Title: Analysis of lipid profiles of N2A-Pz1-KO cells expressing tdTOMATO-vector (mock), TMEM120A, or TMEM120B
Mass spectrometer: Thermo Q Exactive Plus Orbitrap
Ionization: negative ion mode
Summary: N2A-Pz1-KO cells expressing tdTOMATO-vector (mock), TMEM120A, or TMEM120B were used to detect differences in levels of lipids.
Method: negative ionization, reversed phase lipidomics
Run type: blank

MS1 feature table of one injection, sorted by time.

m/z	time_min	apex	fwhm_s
203.023	6.14	6.7e4	9
251.096	6.14	3.6e4	21
239.129	6.19	7.8e4	9
211.134	6.22	8.4e4	3
209.155	6.35	5.6e4	5
335.148	6.38	3.1e4	12
203.023	6.39	6.6e4	13
380.977	6.43	2.8e4	18
462.185	6.51	8.0e4	11
401.161	6.51	3.3e4	15
203.023	6.53	6.4e4	10
445.976	6.53	2.0e4	18
202.029	6.55	3.3e4	60
221.025	6.60	3.7e4	5
431.172	6.60	2.6e4	8
477.177	6.61	5.3e4	11
421.143	6.61	2.7e4	12
202.988	6.62	7.8e4	42
221.025	6.64	2.7e4	2
220.996	6.67	6.9e4	11
331.122	6.67	2.6e4	20
221.025	6.68	3.1e4	5
229.145	6.71	7.1e4	35
203.023	6.71	6.5e4	10
248.582	6.71	2.0e4	12
211.098	6.72	4.6e4	22
497.167	6.73	5.3e4	44
430.974	6.73	3.0e4	26
447.135	6.75	4.2e4	11
239.060	6.76	4.6e4	8
221.025	6.77	2.3e4	3
227.054	6.78	8.2e4	17
424.967	6.79	2.1e4	18
220.996	6.81	7.0e4	17
248.080	6.84	4.8e4	45
203.023	6.87	4.9e4	2
223.028	6.88	5.4e4	20
299.187	6.89	2.3e4	24
221.025	6.90	2.3e4	11
240.059	6.95	4.5e4	16
249.153	6.96	2.0e4	32
211.098	6.96	3.7e4	10
329.197	6.97	3.3e4	50
431.172	7.02	2.0e4	13
339.181	7.02	1.9e4	65
241.057	7.04	2.4e4	16
271.155	7.06	2.1e4	17
237.150	7.08	3.0e4	60
270.208	7.09	3.3e4	17
297.171	7.09	2.6e4	6
315.229	7.09	6.1e4	22
309.171	7.09	4.8e4	46
273.171	7.09	2.3e4	52
258.052	7.10	3.4e4	25
474.963	7.10	2.9e4	22
287.187	7.11	3.2e4	57
241.145	7.12	8.2e4	18
313.202	7.12	2.0e4	32
268.164	7.15	2.6e4	25
251.165	7.15	5.1e4	51
224.023	7.17	3.0e4	8
327.181	7.18	8.1e4	58
343.176	7.18	6.6e4	48
229.145	7.18	6.4e4	18
295.155	7.19	3.1e4	32
287.150	7.20	8.2e4	10
285.117	7.20	4.9e4	27
207.139	7.21	4.0e4	26
233.979	7.21	2.0e4	7
313.166	7.21	2.0e4	17
294.179	7.23	4.6e4	44
240.132	7.25	6.0e4	26
281.176	7.27	2.3e4	55
224.023	7.28	2.9e4	4
239.060	7.28	7.9e4	4
594.963	7.31	7.7e4	15
214.051	7.31	2.1e4	40
482.756	7.32	2.8e4	56
213.067	7.32	2.5e4	25
375.179	7.36	2.3e4	30
251.132	7.37	2.1e4	22
239.060	7.38	6.3e4	7
224.023	7.38	3.2e4	6
308.151	7.41	2.0e4	13
343.213	7.42	2.8e4	25
365.176	7.48	4.8e4	23
224.023	7.48	3.3e4	4
362.961	7.53	2.0e4	16
644.960	7.55	7.7e4	16
243.197	7.57	8.5e4	17
311.148	7.59	2.4e4	29
334.143	7.60	2.0e4	10
242.148	7.65	3.0e4	26
243.160	7.66	8.0e4	81
349.124	7.66	2.1e4	16
448.174	7.67	7.6e4	10
250.153	7.69	2.3e4	10
410.993	7.70	1.9e4	4
300.254	7.71	3.8e4	26
449.178	7.71	2.0e4	7
450.045	7.71	2.0e4	7
339.140	7.71	2.0e4	6
457.247	7.73	2.0e4	15
243.086	7.73	8.4e4	34
211.098	7.73	4.2e4	29
311.223	7.73	3.7e4	18
357.228	7.73	2.0e4	12
327.218	7.75	3.0e4	29
291.160	7.75	2.0e4	6
333.135	7.76	6.2e4	12
470.218	7.76	2.7e4	11
471.764	7.76	2.6e4	20
512.160	7.76	2.5e4	13
302.994	7.76	2.3e4	36
273.207	7.76	2.1e4	4
431.184	7.77	5.1e4	10
511.018	7.77	4.3e4	22
675.165	7.77	3.0e4	15
396.931	7.77	2.0e4	5
201.150	7.78	6.7e4	45
222.077	7.78	6.7e4	34
287.067	7.78	3.8e4	14
336.964	7.78	3.1e4	10
415.138	7.78	2.5e4	13
373.259	7.78	2.0e4	3
531.303	7.79	3.0e4	8
296.130	7.79	2.9e4	11
325.202	7.79	1.9e4	5
309.153	7.79	5.6e4	17
224.023	7.79	4.3e4	18
410.170	7.79	2.5e4	6
307.041	7.79	2.1e4	9
374.328	7.79	2.0e4	12
362.960	7.80	2.5e4	15
573.173	7.80	2.0e4	3
268.147	7.81	8.6e4	14
219.994	7.81	2.6e4	13
423.137	7.81	2.4e4	10
221.155	7.81	2.3e4	8
222.986	7.81	2.0e4	11
222.010	7.81	2.0e4	10
450.045	7.81	2.0e4	6
279.233	7.82	2.3e4	9
294.179	7.82	2.2e4	9
553.284	7.83	3.7e4	9
526.967	7.83	2.0e4	18
371.172	7.84	7.0e4	10
238.072	7.84	4.7e4	20
265.009	7.84	3.2e4	18
593.160	7.85	7.2e4	12
363.294	7.85	4.0e4	16
268.155	7.85	2.6e4	11
500.970	7.85	2.0e4	16
226.153	7.85	7.3e4	27
693.033	7.85	4.2e4	14
323.106	7.86	6.4e4	12
224.023	7.86	4.5e4	6
237.111	7.86	4.0e4	11
405.143	7.86	3.7e4	12
370.176	7.86	3.7e4	16
263.148	7.86	2.8e4	3
325.103	7.86	2.4e4	10
295.191	7.86	2.3e4	12
233.103	7.86	2.3e4	5
235.974	7.86	2.3e4	5
579.144	7.86	2.2e4	8
265.030	7.86	1.9e4	15
491.170	7.87	2.7e4	10
349.124	7.87	2.7e4	9
242.184	7.87	2.6e4	21
338.132	7.88	5.2e4	15
223.007	7.88	3.1e4	7
382.131	7.88	2.5e4	4
348.275	7.88	2.5e4	18
225.017	7.88	2.0e4	8
283.155	7.89	7.9e4	80
257.212	7.89	7.9e4	74
220.991	7.89	6.4e4	82
279.160	7.89	4.4e4	22
200.945	7.89	2.3e4	19
470.254	7.90	6.1e4	19
552.035	7.90	3.3e4	12
696.033	7.90	3.2e4	5
265.286	7.90	2.8e4	12
203.035	7.90	2.5e4	4
325.238	7.90	2.4e4	17
543.162	7.90	2.2e4	14
315.181	7.90	2.1e4	9
390.123	7.90	2.1e4	16
697.027	7.92	6.3e4	13
314.078	7.92	4.2e4	12
253.181	7.92	4.0e4	27
208.098	7.92	8.3e4	20
226.153	7.92	4.3e4	7
233.030	7.92	3.4e4	15
254.961	7.92	3.2e4	36
329.233	7.92	3.1e4	43
344.979	7.92	2.7e4	12
464.015	7.92	2.1e4	5
299.186	7.92	2.1e4	4
